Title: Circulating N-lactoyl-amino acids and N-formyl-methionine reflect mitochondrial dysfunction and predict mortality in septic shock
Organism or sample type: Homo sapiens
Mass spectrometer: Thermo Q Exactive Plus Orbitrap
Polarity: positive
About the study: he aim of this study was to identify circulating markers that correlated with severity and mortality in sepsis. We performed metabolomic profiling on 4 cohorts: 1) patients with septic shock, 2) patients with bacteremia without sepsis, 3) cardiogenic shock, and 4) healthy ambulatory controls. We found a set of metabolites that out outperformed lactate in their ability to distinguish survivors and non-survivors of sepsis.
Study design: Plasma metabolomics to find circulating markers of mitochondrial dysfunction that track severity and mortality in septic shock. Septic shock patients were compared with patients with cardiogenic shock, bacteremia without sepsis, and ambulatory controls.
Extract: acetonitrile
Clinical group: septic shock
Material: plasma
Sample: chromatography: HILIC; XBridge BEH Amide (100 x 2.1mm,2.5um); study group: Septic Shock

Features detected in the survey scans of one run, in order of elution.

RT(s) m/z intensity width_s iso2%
353 717.079 5.8e5 5 -
353 351.019 5.4e5 9 -
353 267.110 5.2e5 5 -
353 799.080 4.9e5 5 -
353 105.008 4.3e5 10 -
353 244.954 4.0e5 20 -
353 163.060 3.6e5 5 -
353 186.966 3.1e5 33 -
353 165.063 2.6e5 36 -
353 745.624 2.6e5 34 -
354 625.017 1.1e6 6 -
354 488.009 5.0e5 5 -
354 269.027 4.8e5 31 -
354 606.956 2.7e5 15 -
354 722.038 2.6e5 6 -
355 152.032 1.3e6 6 -
355 461.011 1.3e6 6 -
355 84.044 1.2e6 6 -
355 765.061 1.1e6 6 -
355 543.014 1.0e6 6 -
355 570.012 8.4e5 5 -
355 529.011 8.2e5 5 -
355 105.028 8.1e5 22 -
355 441.095 8.1e5 5 -
355 611.014 8.0e5 7 -
355 707.020 7.1e5 6 -
355 847.064 7.1e5 5 -
355 789.022 7.1e5 6 -
355 540.991 7.1e5 6 -
355 663.996 7.0e5 5 -
355 581.993 7.0e5 6 -
355 652.015 6.5e5 6 -
355 207.014 6.2e5 5 -
355 693.016 6.1e5 5 -
355 499.989 5.8e5 6 -
355 745.998 5.3e5 7 -
355 269.149 5.3e5 11 -
355 734.017 5.2e5 6 -
355 377.028 5.1e5 5 -
355 459.031 5.1e5 5 -
355 187.081 4.2e5 20 -
355 253.015 3.9e5 5 -
355 929.067 3.3e5 5 -
356 269.022 7.4e5 20 -
356 868.992 3.3e5 14 -
356 687.956 3.2e5 5 -
356 105.581 2.3e5 23 -
356 745.656 2.0e5 11 -
357 172.980 8.3e5 34 -
357 364.047 6.5e5 7 -
357 271.420 3.3e5 30 -
357 104.408 2.6e5 23 -
357 106.971 2.5e5 25 -
358 156.077 1.3e6 8 -
358 481.036 1.2e6 6 -
358 422.994 6.5e5 6 -
358 282.043 5.3e5 10 -
358 268.853 4.6e5 16 -
358 187.010 4.3e5 23 -
358 186.911 3.3e5 16 -
358 446.049 2.4e5 8 -
358 524.953 1.7e5 8 -
359 399.033 1.1e6 7 -
359 314.020 8.4e5 6 -
359 340.991 7.9e5 7 -
359 563.039 7.3e5 6 -
359 645.041 6.5e5 5 -
359 232.017 4.7e5 7 -
359 669.003 4.2e5 5 -
359 128.960 4.0e5 28 -
359 587.000 3.9e5 5 -
359 241.154 3.4e5 6 -
359 528.053 3.2e5 9 -
359 152.020 2.8e5 5 -
359 396.023 2.6e5 5 -
359 266.609 2.3e5 15 -
359 478.026 2.2e5 6 -
359 459.948 1.9e5 23 -
359 367.979 1.8e5 8 -
361 362.095 1.1e6 5 -
361 155.043 5.3e5 7 -
361 259.028 4.6e5 7 -
361 810.917 4.4e5 22 -
361 341.031 4.4e5 7 -
361 133.061 4.2e5 9 -
361 175.006 2.7e5 5 -
362 168.100 1.1e6 6 -
362 250.102 8.2e5 6 -
363 459.922 3.1e5 9 -
363 451.906 2.8e5 17 -
363 318.900 2.5e5 9 -
363 844.881 2.3e5 8 -
363 481.915 2.2e5 11 -
364 283.028 1.2e6 5 -
364 668.894 1.1e6 21 -
364 130.958 1.0e6 37 -
364 128.958 9.2e5 37 -
364 239.014 8.7e5 6 -
364 697.915 8.5e5 22 -
364 365.031 5.3e5 5 -
364 791.899 4.6e5 13 -
364 140.068 3.4e5 28 -
364 278.944 3.3e5 21 -
364 926.883 2.9e5 11 -
364 493.409 2.4e5 9 -
365 750.896 1.2e6 14 -
365 914.903 5.4e5 21 -
365 460.924 5.1e5 22 -
365 422.885 3.5e5 9 -
365 833.401 2.7e5 9 -
365 575.412 2.7e5 7 -
365 105.065 1.8e5 18 -
365 178.009 1.7e5 16 -
366 192.024 1.1e6 5 -
366 214.006 9.9e5 5 -
366 220.067 7.4e5 5 -
366 198.085 7.2e5 5 -
366 686.436 5.5e5 20 -
366 873.901 3.6e5 16 -
366 384.073 3.4e5 7 -
366 170.092 3.3e5 14 -
366 955.904 2.8e5 18 -
366 885.882 2.5e5 7 -
366 296.918 2.2e5 11 -
366 870.938 2.0e5 17 -
366 199.990 1.9e5 9 -
367 128.959 1.1e6 26 -
367 518.966 1.1e6 26 -
367 128.949 1.0e6 23 -
367 832.900 9.0e5 21 -
367 738.917 8.3e5 21 -
367 779.918 8.3e5 22 -
367 820.920 8.0e5 18 -
367 294.939 6.7e5 18 -
367 674.956 5.7e5 23 -
367 469.448 5.5e5 22 -
367 272.006 5.4e5 16 -
367 292.977 4.9e5 26 -
367 592.953 4.5e5 20 -
367 542.927 4.3e5 16 -
367 850.442 4.3e5 26 -
367 862.422 4.1e5 7 -
367 510.951 4.1e5 18 -
367 399.927 3.2e5 16 -
367 944.425 3.2e5 15 -
367 616.413 2.9e5 7 -
367 762.877 2.9e5 9 -
367 169.980 2.6e5 26 -
367 657.415 2.6e5 10 -
367 520.945 2.5e5 18 -
367 747.001 2.2e5 10 -
367 272.956 2.1e5 6 -
367 681.942 2.0e5 10 -
369 849.940 1.3e6 20 -
369 128.949 1.1e6 21 -
369 797.460 9.5e5 11 -
369 551.451 7.9e5 21 -
369 458.970 7.7e5 30 -
369 838.462 7.5e5 13 -
369 902.923 6.8e5 22 -
369 943.924 6.6e5 20 -
369 646.912 6.1e5 18 -
369 809.440 6.0e5 14 -
369 728.914 5.9e5 22 -
369 950.961 5.4e5 11 -
369 563.431 5.1e5 6 -
369 498.971 4.7e5 11 -
369 292.943 4.6e5 14 -
369 984.925 4.4e5 14 -
369 564.909 4.1e5 10 -
369 932.445 3.8e5 21 -
369 797.961 3.5e5 26 -
369 821.420 3.4e5 21 -
369 486.989 2.8e5 13 -
369 705.957 2.7e5 18 -
369 510.937 2.2e5 8 -
369 129.002 2.1e5 25 -
369 528.492 2.0e5 9 -
369 745.656 1.7e5 10 -
369 436.963 1.4e5 7 -
370 418.989 9.7e5 33 -
370 268.975 8.4e5 32 -
370 105.004 5.6e5 11 -
370 104.980 4.9e5 13 -
370 186.981 4.8e5 28 -
370 104.999 4.8e5 11 -
370 756.959 4.2e5 9 -
370 966.024 3.7e5 9 -
370 212.972 3.4e5 34 -
370 269.150 3.4e5 11 -
370 187.025 3.2e5 13 -
370 569.493 3.1e5 7 -
370 187.083 2.4e5 14 -
370 128.970 1.9e5 10 -
370 600.968 1.8e5 10 -
371 270.977 1.3e6 36 -
371 972.945 1.1e6 28 -
371 786.954 1.1e6 15 -
371 90.977 7.3e5 36 -
371 855.503 6.4e5 9 -
371 78.107 5.9e5 29 -
371 961.465 5.5e5 9 -
371 891.444 4.4e5 13 -
371 879.964 2.9e5 16 -
371 308.990 2.6e5 18 -
371 442.950 2.2e5 31 -
371 71.658 2.1e5 16 -
371 490.961 2.0e5 8 -
371 351.220 1.8e5 8 -
371 128.750 1.5e5 6 -
372 878.961 1.4e6 11 -
372 919.963 1.1e6 10 -
372 937.004 9.1e5 8 -
372 931.943 7.5e5 24 -
372 861.922 7.3e5 18 -
372 949.485 5.4e5 9 -
372 903.424 2.9e5 17 -
372 253.974 2.7e5 13 -
372 546.955 2.7e5 11 -
372 788.935 2.6e5 20 -
372 415.960 2.4e5 18 -
372 543.981 2.3e5 5 -
373 662.475 1.3e6 11 -
373 855.000 1.3e6 8 -
373 674.455 1.2e6 10 -
373 75.444 1.2e6 10 -
373 802.018 1.1e6 9 -
373 785.479 1.1e6 9 -
373 960.965 1.0e6 10 -
373 715.457 9.8e5 15 -
373 486.488 9.4e5 10 -
373 756.459 9.3e5 10 -
373 773.499 8.5e5 9 -
373 679.515 7.8e5 8 -
373 742.967 7.6e5 11 -
373 814.501 7.5e5 6 -
373 845.024 7.5e5 8 -
373 908.484 7.3e5 8 -
373 884.021 7.3e5 9 -
373 867.482 7.2e5 9 -
373 809.942 7.2e5 21 -
373 84.556 6.9e5 9 -
373 444.985 5.6e5 7 -
373 768.439 4.9e5 15 -
373 87.218 4.7e5 5 -
373 93.667 3.6e5 5 -
373 843.520 3.6e5 7 -
373 978.505 3.4e5 5 -
373 973.446 3.1e5 15 -
373 360.947 3.0e5 31 -
373 925.522 2.9e5 9 -
373 688.958 2.8e5 11 -
373 555.000 2.8e5 26 -
373 824.970 2.8e5 11 -
373 664.997 2.7e5 8 -
373 87.749 2.5e5 32 -
373 128.904 2.3e5 28 -
373 73.551 2.0e5 7 -
373 80.769 1.8e5 10 -
373 524.953 1.7e5 7 -
373 102.778 1.6e5 7 -
374 896.003 1.3e6 8 -
374 704.953 1.2e6 26 -
374 660.964 1.0e6 22 -
374 510.449 9.7e5 18 -
374 592.452 8.4e5 25 -
374 978.005 7.3e5 8 -
374 645.435 6.0e5 9 -
374 727.437 5.3e5 22 -
374 761.518 5.1e5 7 -
374 457.467 4.5e5 9 -
374 937.504 4.2e5 7 -
374 556.008 4.0e5 8 -
374 706.932 3.8e5 21 -
374 434.984 3.7e5 29 -
374 584.983 2.8e5 6 -
374 952.941 1.4e5 7 -
375 294.964 1.0e6 25 -
375 104.998 6.4e5 7 -
375 105.005 4.7e5 6 -
375 684.925 3.6e5 22 -
375 481.930 3.5e5 26 -
375 541.951 3.0e5 34 -
375 874.403 2.2e5 18 -
377 438.916 1.2e6 5 -
377 504.888 1.2e6 3 -
377 586.891 9.4e5 21 -
377 520.919 8.7e5 3 -
377 602.922 7.4e5 21 -
377 356.913 6.4e5 8 -
377 624.930 5.5e5 28 -
377 378.921 4.9e5 3 -
377 482.906 4.8e5 3 -
377 400.903 4.5e5 5 -
377 648.891 2.4e5 17 -
377 626.883 1.9e5 7 -
378 318.900 7.3e5 6 -
378 225.034 5.3e5 5 -
378 296.918 5.1e5 5 -
378 146.118 3.3e5 14 -
378 392.981 1.8e5 3 -
379 464.996 1.1e6 6 11
379 244.079 9.3e5 5 -
379 463.016 9.0e5 5 14
379 441.034 6.9e5 5 11
379 486.977 6.9e5 7 -
379 151.048 4.0e5 7 -
379 503.009 3.2e5 6 -
379 152.032 2.8e5 7 -
379 539.095 2.5e5 3 -
379 86.096 1.6e5 25 -
379 173.128 1.2e5 6 -
379 84.081 1.1e5 23 -
379 546.998 6.9e4 6 -
379 488.976 6.7e4 7 -
380 695.073 1.4e6 5 36
380 443.014 1.2e6 6 12
380 239.064 9.4e5 3 -
380 717.055 7.5e5 6 -
380 739.037 4.8e5 6 -
380 176.103 4.4e5 7 -
380 155.043 3.9e5 6 -
380 353.023 3.6e5 6 -
380 375.005 3.0e5 5 -
380 109.060 2.7e5 9 -
380 78.765 2.0e5 5 -
380 120.066 1.9e5 6 -
380 219.048 1.8e5 5 -
380 261.144 1.7e5 5 -
380 312.069 1.7e5 5 -
380 233.113 1.7e5 5 -
380 143.118 1.3e5 7 -
380 171.090 1.3e5 12 -
380 231.066 1.3e5 5 -
380 261.077 1.2e5 6 -
380 288.087 1.1e5 13 -
380 217.155 1.1e5 5 -
380 211.069 8.4e4 5 -
381 285.069 1.1e6 6 -
381 84.044 6.1e5 9 -
381 263.087 4.1e5 8 -
381 159.077 3.6e5 6 -
381 165.051 3.5e5 8 -
381 367.121 3.5e5 6 -
381 346.009 3.2e5 7 -
381 227.064 3.1e5 5 -
381 189.087 2.5e5 5 -
381 217.082 2.5e5 6 -
381 148.060 2.3e5 7 -
381 187.071 2.2e5 6 -
381 159.113 1.8e5 7 -
381 263.056 1.7e5 6 -
381 133.061 1.6e5 7 -
381 156.070 1.5e5 6 -
381 289.071 1.4e5 7 -
381 367.991 1.4e5 6 -
381 102.055 1.2e5 14 -
381 206.114 1.1e5 5 -
381 259.061 9.8e4 5 -
381 124.024 9.0e4 4 -
381 229.050 8.9e4 6 -
381 247.004 8.9e4 6 -
381 142.035 8.6e4 5 -
381 173.092 7.7e4 4 -
381 166.086 7.2e4 5 -
381 148.097 6.7e4 22 -
382 376.142 1.2e6 5 -
382 80.050 3.3e5 52 -
382 264.090 1.8e5 8 -
382 379.150 1.8e5 6 -
382 185.032 1.8e5 8 -
382 288.119 1.7e5 7 -
382 330.098 8.9e4 6 -
382 375.139 7.1e4 5 -
382 224.095 6.5e4 12 -
384 157.074 2.2e5 14 -
384 430.162 1.6e5 10 -
384 95.060 1.5e5 14 -
384 251.100 1.1e5 14 -
384 386.124 1.0e5 12 -
384 290.160 9.4e4 11 -
384 93.045 8.5e4 12 -
384 520.175 6.7e4 7 -
384 109.076 6.3e4 14 -
385 102.091 1.2e6 18 -
385 171.169 8.3e5 23 -
385 274.910 6.4e5 10 -
385 124.087 6.1e5 27 -
385 162.113 5.6e5 22 -
385 318.900 3.6e5 10 -
385 340.882 3.1e5 8 -
385 359.124 2.5e5 13 -
385 128.949 1.5e5 10 -
385 446.846 1.0e5 6 -
385 81.045 1.0e5 23 -
385 422.885 9.1e4 7 -
385 184.920 8.6e4 7 -
385 486.865 7.4e4 6 -
385 246.080 7.3e4 9 -
385 99.067 6.7e4 18 -
